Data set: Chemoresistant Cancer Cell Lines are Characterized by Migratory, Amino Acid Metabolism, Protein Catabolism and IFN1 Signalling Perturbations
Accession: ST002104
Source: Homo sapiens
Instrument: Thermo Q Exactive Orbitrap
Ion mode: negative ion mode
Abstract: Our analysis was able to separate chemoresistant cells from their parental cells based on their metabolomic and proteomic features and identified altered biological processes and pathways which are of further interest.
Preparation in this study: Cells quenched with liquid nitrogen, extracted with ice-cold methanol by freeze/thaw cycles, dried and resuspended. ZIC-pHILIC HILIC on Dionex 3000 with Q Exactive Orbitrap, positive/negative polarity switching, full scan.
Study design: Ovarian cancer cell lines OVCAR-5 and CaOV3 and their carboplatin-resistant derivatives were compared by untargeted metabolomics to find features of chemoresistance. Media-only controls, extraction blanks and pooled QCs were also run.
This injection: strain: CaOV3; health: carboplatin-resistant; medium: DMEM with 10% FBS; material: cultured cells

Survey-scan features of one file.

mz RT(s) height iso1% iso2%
536.7292 1030 7.6e6 - -
303.0830 1030 2.9e7 12 2
198.9050 1030 2.9e7 3 -
298.8612 1030 1.6e7 5 23
436.7729 1030 1.6e7 7 -
398.8170 1030 1.3e7 - -
341.0387 1030 8.8e6 14 8
216.9155 1030 7.6e6 - -
338.8150 1031 6.8e6 - -
292.8271 1033 9.6e6 3 29
438.7713 1033 6.0e6 - -
179.0559 1036 2.0e7 7 2
89.0242 1038 9.3e6 - -
305.0685 1040 9.5e6 27 -
611.1437 1040 6.5e6 25 14
89.0245 1049 8.6e6 - -
95.9855 1050 9.9e6 - -
89.0242 1060 1.0e7 - -
89.0242 1071 8.9e6 - -
89.0242 1079 1.0e7 - -
95.9855 1090 6.4e6 - -
89.0242 1091 9.9e6 - -
95.9855 1099 5.7e6 - -
89.0242 1100 1.0e7 - -
89.0242 1107 1.1e7 - -
89.0242 1124 1.1e7 - -
205.8320 1125 2.3e7 - -
130.0871 1125 7.8e6 - -
191.0194 1128 9.6e7 7 2
134.9158 1128 1.9e7 - -
203.8341 1128 1.9e7 - -
207.8298 1128 9.7e6 - -
129.0191 1128 8.1e6 8 -
96.9599 1129 3.7e7 - -
173.0089 1129 3.5e7 7 1
89.0242 1129 1.0e7 - -
232.8830 1129 5.5e6 - -
194.9272 1129 5.3e6 - -
89.0242 1135 1.2e7 - -
225.7956 1138 6.1e6 - -
89.0242 1147 1.1e7 - -
134.8652 1148 1.1e7 - -
294.7646 1148 9.8e6 - -
132.8677 1148 9.5e6 - -
221.8002 1148 6.9e6 - -
296.7626 1148 6.2e6 - -
223.7979 1149 1.1e7 - -
292.7668 1149 6.1e6 - -
89.0242 1179 1.1e7 - -
579.0260 1180 1.0e7 18 5
89.0242 1190 1.1e7 - -
191.0194 1210 2.0e7 7 2
320.0615 1212 2.2e8 13 3
302.0513 1212 3.0e7 13 3
159.5273 1212 2.0e7 14 -
641.1307 1212 2.0e7 27 9
89.0242 1212 1.3e7 - -
216.0509 1212 5.9e6 9 -
240.0511 1212 5.5e6 11 -
89.0243 1225 1.1e7 - -
89.0242 1234 1.1e7 - -
89.0242 1238 1.1e7 - -
89.0242 1247 1.1e7 - -
89.0242 1261 1.2e7 - -
89.0242 1277 1.2e7 - -
89.0242 1284 1.2e7 - -
145.0980 1309 3.8e7 7 -
89.0242 1313 1.3e7 3 -
89.0242 1321 1.2e7 - -
89.0242 1346 1.0e7 - -
89.0242 1352 9.9e6 - -
173.1041 1385 2.6e7 6 -
89.0242 1387 1.0e7 - -
89.0242 1417 9.4e6 - -
89.0242 1439 9.8e6 4 -
89.0242 1455 8.9e6 - -
89.0243 1465 9.3e6 - -
89.0243 1479 9.0e6 4 -
89.0242 1490 8.8e6 - -
89.0242 1505 8.6e6 - -
89.0242 1577 8.1e6 - -
89.0242 1601 8.0e6 - -
214.8324 1621 9.8e6 - -
212.8345 1621 8.0e6 2 -
89.0242 1621 7.9e6 4 -
223.7979 1621 5.4e6 1 56
94.9804 1624 3.2e7 - -
114.9361 1626 2.3e7 2 52
306.0761 1627 1.2e7 - -
166.0541 1629 1.2e7 - -
96.9694 1629 8.5e6 - -
255.2326 1635 3.4e7 18 -
283.2639 1635 8.4e6 19 -
203.8686 1636 1.3e7 3 97
294.7994 1636 5.1e6 5 49
199.1701 1638 2.1e7 12 1
514.3293 1642 1.7e7 - -
89.0242 1645 6.3e6 - -
225.1606 1646 5.0e7 13 1
513.3283 1646 4.3e7 - -
451.3280 1649 3.7e7 27 -
677.4950 1650 1.4e7 42 -
739.4965 1651 2.6e7 - -
227.2013 1655 4.6e7 15 1
740.4995 1655 1.2e7 - -
134.8651 1667 5.6e6 - -
132.8676 1667 5.4e6 - -
232.7636 1675 5.2e6 - -
96.9354 1690 5.2e6 - -
96.9354 1698 7.0e6 - -
96.9354 1716 1.1e7 - -
96.9353 1723 1.3e7 - -
98.9336 1733 7.4e6 - -
96.9353 1735 1.4e7 - -
185.8680 1747 3.6e7 - -
96.9354 1747 1.5e7 - -
187.8662 1757 3.3e7 - -
96.9354 1757 1.3e7 - -
189.8643 1757 7.1e6 - -
96.9354 1796 9.9e6 - -
96.9354 1800 9.4e6 - -
96.9354 1807 9.3e6 - -
96.9354 1813 8.4e6 - -
96.9354 1818 8.7e6 - -
96.9354 1834 7.7e6 - -
96.9353 1849 7.3e6 - -
96.9353 1857 7.0e6 - -
96.9353 1860 6.7e6 - -
96.9354 1879 6.1e6 - -
96.9354 1890 6.0e6 - -
96.9354 1901 6.2e6 - -
